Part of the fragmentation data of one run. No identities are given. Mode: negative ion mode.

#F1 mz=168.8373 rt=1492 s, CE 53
| m/z | rel. int. |
|---|---|
| 61.9884 | 571 |
| 63.0044 | 300 |
| 120.8530 | 350 |
| 122.8954 | 976 |
| 122.9104 | 387 |
| 167.0186 | 383 |
| 168.8379 | 999 |

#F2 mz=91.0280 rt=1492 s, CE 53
| m/z | rel. int. |
|---|---|
| 51.9749 | 814 |
| 54.1349 | 769 |
| 66.3921 | 841 |
| 67.5331 | 826 |
| 72.0837 | 775 |
| 76.8573 | 999 |

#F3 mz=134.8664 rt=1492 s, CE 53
| m/z | rel. int. |
|---|---|
| 65.0145 | 488 |
| 66.0097 | 217 |
| 89.0252 | 256 |
| 92.0262 | 999 |
| 134.8668 | 918 |

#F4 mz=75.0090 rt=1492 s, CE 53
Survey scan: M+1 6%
| m/z | rel. int. |
|---|---|
| 51.9346 | 73 |
| 75.0089 | 999 |

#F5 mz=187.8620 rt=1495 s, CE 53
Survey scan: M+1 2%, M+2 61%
| m/z | rel. int. |
|---|---|
| 61.9883 | 999 |
| 141.8693 | 668 |
| 159.8799 | 449 |
| 187.8622 | 63 |

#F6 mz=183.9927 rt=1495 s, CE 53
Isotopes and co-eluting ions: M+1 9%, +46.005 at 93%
| m/z | rel. int. |
|---|---|
| 50.9752 | 61 |
| 57.9757 | 211 |
| 68.9959 | 999 |
| 69.9993 | 417 |
| 91.9899 | 166 |
| 112.9868 | 162 |
| 113.9904 | 208 |
| 160.0079 | 71 |

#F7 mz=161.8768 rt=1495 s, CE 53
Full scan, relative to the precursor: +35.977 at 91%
| m/z | rel. int. |
|---|---|
| 91.9888 | 223 |
| 143.8661 | 999 |
| 161.8774 | 706 |

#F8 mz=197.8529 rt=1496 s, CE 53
| m/z | rel. int. |
|---|---|
| 61.9883 | 999 |
| 118.3398 | 32 |
| 133.5296 | 33 |
| 178.2328 | 32 |

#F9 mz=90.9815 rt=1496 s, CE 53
| m/z | rel. int. |
|---|---|
| 61.4043 | 999 |

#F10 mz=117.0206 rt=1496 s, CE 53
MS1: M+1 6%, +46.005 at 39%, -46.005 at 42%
| m/z | rel. int. |
|---|---|
| 62.9337 | 173 |
| 73.0296 | 999 |
| 91.9888 | 293 |
| 117.0214 | 211 |

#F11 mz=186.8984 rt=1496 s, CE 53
| m/z | rel. int. |
|---|---|
| 61.9883 | 999 |
| 76.0333 | 45 |
| 91.9921 | 53 |
| 122.8958 | 457 |
| 186.8981 | 88 |

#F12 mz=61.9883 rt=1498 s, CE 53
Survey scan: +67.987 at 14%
| m/z | rel. int. |
|---|---|
| 61.9884 | 999 |

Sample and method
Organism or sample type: Mus musculus
Acquired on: Thermo Q Exactive Orbitrap
Preparation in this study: Duodenal content extracted with acetone/acetonitrile/methanol with amino acid internal standards; HILIC (ZIC-HILIC) LC-MS/MS on Q Exactive Orbitrap, polarity switching, data-dependent MS2; QC-based normalization.
Study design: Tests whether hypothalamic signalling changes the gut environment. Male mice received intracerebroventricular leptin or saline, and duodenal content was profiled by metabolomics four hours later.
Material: duodenum intestinal content
Treatment: vehicle (saline)
Time: 4 h after injection
Sample: sample source: Intestinal content
Study: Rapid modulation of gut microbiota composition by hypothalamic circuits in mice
